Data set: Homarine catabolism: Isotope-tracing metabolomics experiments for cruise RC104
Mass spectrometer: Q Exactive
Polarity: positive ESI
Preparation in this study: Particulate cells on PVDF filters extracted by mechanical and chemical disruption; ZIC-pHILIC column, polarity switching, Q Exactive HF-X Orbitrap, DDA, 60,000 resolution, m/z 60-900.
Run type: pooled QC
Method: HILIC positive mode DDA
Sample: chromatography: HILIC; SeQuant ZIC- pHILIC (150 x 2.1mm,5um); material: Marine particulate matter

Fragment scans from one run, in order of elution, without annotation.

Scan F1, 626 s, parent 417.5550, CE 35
50.9835=59%
67.0247=60%
88.0640=80%
244.1342=70%
257.8708=63%
271.9469=87%
302.7198=74%
329.0155=78%
338.0514=100%
352.3162=64%
379.8272=73%
406.2729=68%

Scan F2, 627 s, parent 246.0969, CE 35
94.0660=2%
100.0397=2%
100.0761=4%
136.0756=3%
140.0704=3%
146.0811=3%
152.0706=12%
154.0503=2%
154.0861=5%
164.0712=5%
172.0603=3%
182.0810=6%
186.0758=3%
198.0762=6%
200.0919=19%
210.0759=9%
228.0866=2%
246.0971=100%

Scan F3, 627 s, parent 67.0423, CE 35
50.3712=48%
53.0701=48%
57.4249=49%
57.8145=72%
57.9498=50%
67.0424=100%

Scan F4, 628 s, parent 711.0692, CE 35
71.0377=15%
88.0642=37%
90.0613=8%
177.0436=100%
179.0405=69%
181.0377=8%
230.0465=4%
232.0442=7%
283.0498=52%
285.0468=80%
287.0435=19%
336.0531=47%
338.0501=85%
340.0471=28%
391.0530=9%
446.0523=4%

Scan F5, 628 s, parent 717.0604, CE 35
71.0378=13%
73.0348=10%
88.0642=34%
90.0612=26%
105.0909=5%
177.0435=40%
179.0406=100%
181.0376=60%
183.0350=8%
232.0445=6%
283.0500=8%
285.0469=50%
287.0439=89%
289.0406=45%
338.0502=33%
340.0474=78%
342.0442=62%
344.0406=19%

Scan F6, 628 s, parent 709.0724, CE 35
71.0378=11%
88.0641=34%
177.0435=100%
179.0406=29%
230.0472=5%
232.0443=4%
283.0498=62%
285.0468=37%
336.0530=64%
338.0500=50%

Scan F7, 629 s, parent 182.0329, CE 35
58.9541=8%
99.9803=10%
117.9907=70%
136.0011=100%
141.0064=11%
159.0170=21%

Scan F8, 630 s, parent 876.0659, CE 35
71.0378=14%
88.0643=18%
177.0435=39%
179.0405=63%
181.0379=41%
283.0504=26%
285.0471=63%
287.0439=56%
289.0417=21%
336.0538=18%
338.0502=92%
340.0477=100%
342.0446=40%
344.0417=14%
392.0518=15%
393.0512=33%
447.0524=21%
448.0509=18%

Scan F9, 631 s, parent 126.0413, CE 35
62.0623=32%
85.9124=37%
101.0254=100%
102.0221=81%
103.0256=80%
119.0358=80%
120.0326=80%
121.0153=87%

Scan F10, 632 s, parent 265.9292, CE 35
62.0144=22%
63.9390=18%
71.0286=21%
75.0015=18%
123.1335=21%
204.1169=28%
218.9314=100%

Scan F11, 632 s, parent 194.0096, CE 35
58.0658=23%
62.0504=11%
71.0735=14%
72.0816=100%
123.0112=30%
135.0441=81%
141.0213=11%
183.1678=11%

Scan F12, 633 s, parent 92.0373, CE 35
52.0190=100%
65.0267=18%
80.1013=7%
92.0375=8%

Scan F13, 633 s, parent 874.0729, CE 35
88.0643=22%
177.0437=72%
179.0406=70%
181.0377=22%
283.0493=32%
285.0468=77%
287.0432=32%
336.0523=35%
338.0499=100%
340.0479=72%
342.0446=22%
391.0538=22%
392.0512=32%
393.0505=35%
444.0574=20%
445.0559=17%
446.0541=28%
553.0590=17%

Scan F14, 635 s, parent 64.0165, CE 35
53.7083=74%
57.7718=78%
61.6496=77%
64.0190=100%

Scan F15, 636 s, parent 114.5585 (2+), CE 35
51.6115=7%
53.7123=8%
55.0551=10%
59.0611=16%
69.0705=11%
70.0657=8%
70.1462=7%
71.0861=8%
72.0815=100%
73.0313=8%
73.1241=8%
79.0549=16%
96.0813=14%
98.0604=16%
98.0969=19%
123.6651=9%
123.6865=11%
220.0529=15%

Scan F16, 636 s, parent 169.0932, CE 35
74.9316=7%
104.0744=28%
105.9963=8%
122.0847=19%
124.0066=100%
151.0827=14%
151.9786=5%
169.0932=8%

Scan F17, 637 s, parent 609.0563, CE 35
71.0378=25%
73.0348=15%
88.0641=46%
90.0612=27%
177.0432=45%
179.0404=100%
181.0376=57%
271.8252=11%
285.0469=53%
287.0439=58%
289.0414=26%
301.9781=12%
338.0505=37%
340.0469=78%
342.0441=56%
344.0414=14%
461.4347=10%
567.1428=12%

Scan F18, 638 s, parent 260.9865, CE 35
57.9893=39%
86.0969=100%
104.0065=41%
158.0815=76%
160.8430=31%
191.9398=37%
203.1175=38%
214.9557=68%
243.1389=75%

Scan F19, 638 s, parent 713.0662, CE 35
71.0378=15%
73.0349=5%
88.0642=34%
90.0612=11%
177.0435=92%
179.0405=100%
181.0377=23%
232.0439=7%
283.0500=26%
285.0468=78%
287.0439=41%
289.0413=5%
336.0531=20%
338.0502=73%
340.0472=69%
342.0439=16%
393.0510=8%
446.0547=6%

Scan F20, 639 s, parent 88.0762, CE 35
54.0399=4%
70.0658=70%
71.0498=7%
72.9987=5%
88.0762=100%

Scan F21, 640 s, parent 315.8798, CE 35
53.0154=68%
63.9796=55%
70.1004=63%
110.9403=59%
173.9680=56%
296.0888=100%

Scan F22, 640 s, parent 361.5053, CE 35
118.0684=75%
147.0407=82%
159.1590=88%
160.1509=69%
221.8752=100%
272.1733=74%
290.1131=93%

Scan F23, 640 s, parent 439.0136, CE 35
60.2356=78%
64.9749=83%
80.4547=76%
87.3486=77%
105.5169=85%
112.2807=75%
115.3295=84%
128.1812=71%
135.5466=77%
138.6049=75%
206.7976=82%
226.8655=89%
238.6233=88%
250.3766=81%
311.4982=100%

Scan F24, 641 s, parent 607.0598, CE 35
71.0377=17%
73.0348=5%
88.0641=56%
90.0611=18%
137.0060=5%
143.1023=5%
177.0435=59%
179.0406=100%
181.0376=23%
283.0500=13%
285.0468=43%
287.0437=46%
289.0406=9%
336.0519=7%
338.0498=59%
340.0470=59%
342.0442=19%
379.7788=5%

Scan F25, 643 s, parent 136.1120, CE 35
121.0888=2%
136.1121=100%

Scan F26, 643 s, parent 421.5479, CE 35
54.6486=74%
55.3144=74%
55.8818=76%
57.3619=87%
61.3330=78%
64.7079=91%
90.4356=81%
96.0679=96%
102.6250=79%
108.4848=81%
119.2196=88%
123.6675=91%
171.1385=100%

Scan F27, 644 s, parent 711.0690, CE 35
71.0377=16%
88.0641=38%
90.0611=6%
177.0435=100%
179.0405=58%
181.0374=5%
230.0469=7%
232.0437=5%
283.0496=51%
285.0467=70%
287.0438=20%
336.0532=50%
338.0499=89%
340.0473=31%
391.0541=10%
444.0580=4%

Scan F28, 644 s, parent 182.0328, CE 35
58.9541=8%
99.9803=10%
117.9906=80%
136.0010=100%
141.0063=11%
159.0169=19%

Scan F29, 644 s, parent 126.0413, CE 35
93.9998=36%
101.0256=91%
102.0222=82%
103.0257=98%
119.0359=84%
120.0328=89%
121.0153=100%
121.0359=60%

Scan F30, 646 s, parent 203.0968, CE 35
128.0650=5%
157.0915=100%
174.9700=8%
180.0272=17%
198.0379=8%
203.0969=95%

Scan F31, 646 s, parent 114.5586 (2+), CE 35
55.0550=10%
59.0611=12%
69.0706=14%
72.0815=100%
73.2034=7%
79.0548=22%
86.0605=8%
96.0812=10%
98.0604=9%
98.0970=10%
108.1254=7%
110.4279=8%
123.6868=8%
143.0485=7%
147.9967=7%
157.8622=7%
179.1965=8%
214.7964=69%

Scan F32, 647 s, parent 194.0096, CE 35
58.0659=18%
72.0815=100%
103.1005=10%
123.0114=23%
123.9335=11%
135.0442=99%
147.0808=12%

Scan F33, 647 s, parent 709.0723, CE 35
71.0377=16%
88.0642=37%
90.0611=4%
177.0435=100%
179.0405=32%
230.0465=6%
283.0497=75%
285.0468=42%
336.0530=69%
338.0499=58%
391.0534=5%

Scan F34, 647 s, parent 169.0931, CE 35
104.0743=100%
105.9961=5%
122.0847=63%
124.0065=41%
151.0828=36%
169.0933=40%

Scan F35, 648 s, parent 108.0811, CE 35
69.9883=2%
108.0812=100%

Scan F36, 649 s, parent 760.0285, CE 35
66.9745=42%
104.1334=37%
107.8519=37%
131.1136=38%
177.0434=39%
179.0406=41%
204.0988=35%
219.2448=100%
219.2578=69%
221.9581=41%
234.2145=37%
236.9862=71%
238.9838=48%
301.9964=55%
313.2109=41%
322.7872=34%
333.0094=39%
413.5092=65%

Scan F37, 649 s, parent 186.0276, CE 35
62.9487=5%
121.9853=48%
139.9958=100%
145.0010=11%
163.0119=19%

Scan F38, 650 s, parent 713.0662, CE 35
71.0378=22%
88.0642=46%
90.0612=16%
177.0435=91%
179.0406=100%
181.0375=24%
218.2773=9%
232.0441=8%
283.0499=37%
285.0469=85%
287.0437=53%
289.0415=7%
336.0530=29%
338.0502=93%
340.0472=61%
342.0452=17%
391.0540=7%
393.0500=9%

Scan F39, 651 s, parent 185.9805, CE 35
62.9487=7%
121.9853=48%
138.9991=5%
139.9957=100%
145.0009=13%
163.0117=20%

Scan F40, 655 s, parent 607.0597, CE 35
71.0377=14%
77.1050=6%
79.8837=8%
88.0641=32%
90.0612=19%
101.0873=7%
177.0434=55%
179.0406=100%
181.0376=42%
221.8150=7%
283.0498=20%
285.0468=67%
287.0431=43%
336.0536=10%
338.0497=53%
340.0468=63%
342.0442=20%
456.2117=7%

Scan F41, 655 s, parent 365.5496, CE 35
83.0990=50%
151.0978=53%
193.1338=85%
201.9759=69%
209.9385=62%
214.0895=75%
301.9740=100%

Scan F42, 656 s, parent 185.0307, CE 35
61.9520=5%
95.0497=11%
102.9781=6%
119.9880=35%
120.9882=51%
137.9983=59%
138.9987=100%
143.0033=6%
144.0047=10%
157.0045=4%
161.0141=10%
162.0149=24%

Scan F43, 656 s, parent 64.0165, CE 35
60.8702=75%
61.9202=93%
61.9568=100%

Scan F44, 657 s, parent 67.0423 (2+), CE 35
51.1053=89%
61.3787=92%
62.5476=94%
64.8329=98%
74.9147=94%
84.2945=100%

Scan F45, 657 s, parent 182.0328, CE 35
58.9541=9%
99.9803=13%
117.9907=83%
136.0010=100%
141.0063=13%
159.0170=20%

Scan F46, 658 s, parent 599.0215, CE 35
73.0458=79%
200.0662=81%
217.2089=82%
226.8582=81%
342.1840=100%
413.9868=93%
590.7596=86%

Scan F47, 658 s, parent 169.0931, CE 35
104.0742=100%
122.0845=61%
124.0064=33%
151.0826=36%
169.0932=43%

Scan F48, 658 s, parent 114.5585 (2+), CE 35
55.0550=9%
59.0611=13%
67.2515=7%
69.0705=14%
69.9963=7%
72.0815=100%
72.3830=6%
73.0846=8%
73.0975=7%
79.0548=12%
79.1651=7%
96.0813=13%
97.0653=10%
98.0969=16%
105.0604=7%
158.4964=7%
217.0193=10%
217.0319=34%

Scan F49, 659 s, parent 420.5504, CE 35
119.9807=22%
166.0166=23%
171.1382=100%
218.9367=85%
333.3070=24%
387.0349=24%

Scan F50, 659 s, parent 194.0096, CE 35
51.9247=15%
58.0659=21%
65.0406=12%
72.0815=100%
123.0113=37%
134.1341=16%
135.0441=93%
149.0593=13%
176.2016=12%

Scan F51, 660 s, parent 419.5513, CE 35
70.0672=83%
73.0127=92%
93.0775=68%
95.9830=84%
209.1408=71%
215.0470=84%
340.0466=100%
363.1716=94%

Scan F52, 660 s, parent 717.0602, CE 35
71.0377=17%
73.0347=9%
88.0642=31%
90.0611=24%
107.0876=4%
177.0434=39%
179.0405=100%
181.0375=50%
183.0348=7%
283.0505=6%
285.0465=43%
287.0440=60%
289.0409=35%
338.0504=31%
340.0472=69%
342.0440=52%
344.0415=14%

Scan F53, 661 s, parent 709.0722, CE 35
71.0378=13%
88.0642=37%
90.0612=5%
177.0436=100%
179.0406=32%
230.0473=7%
283.0500=71%
285.0470=46%
336.0532=61%
338.0503=60%

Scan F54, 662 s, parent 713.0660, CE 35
71.0377=15%
88.0641=44%
90.0611=11%
177.0435=95%
179.0405=100%
181.0375=26%
230.0463=5%
232.0436=6%
283.0499=34%
285.0467=96%
287.0437=44%
289.0406=8%
336.0532=23%
338.0500=96%
340.0472=81%
342.0445=14%
391.0526=8%
393.0512=5%

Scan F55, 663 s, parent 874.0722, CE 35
74.9477=20%
177.0434=71%
179.0406=80%
181.0376=29%
221.9529=49%
283.0501=34%
285.0465=100%
287.0439=58%
336.0543=45%
337.0511=23%
338.0494=96%
340.0471=85%
342.0442=20%
391.0543=45%
393.0482=35%
430.1211=24%
448.0479=32%
553.0547=23%

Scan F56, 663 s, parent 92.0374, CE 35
52.0190=100%
57.9064=6%
58.0541=7%
65.0267=16%
65.9947=6%
76.0531=6%
92.0373=13%

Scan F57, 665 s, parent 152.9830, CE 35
54.9934=74%
60.0771=83%
148.0274=100%

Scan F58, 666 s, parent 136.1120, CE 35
121.0888=3%
136.1122=100%

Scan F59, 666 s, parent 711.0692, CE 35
71.0378=19%
88.0642=36%
90.0612=8%
105.0905=5%
177.0435=100%
179.0406=64%
220.7495=7%
230.0468=6%
232.0441=7%
283.0499=49%
285.0467=78%
287.0439=19%
336.0532=47%
338.0500=87%
340.0471=29%
391.0531=5%

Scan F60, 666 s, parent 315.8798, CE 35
70.1021=81%
142.9843=91%
215.1438=98%
215.7828=100%
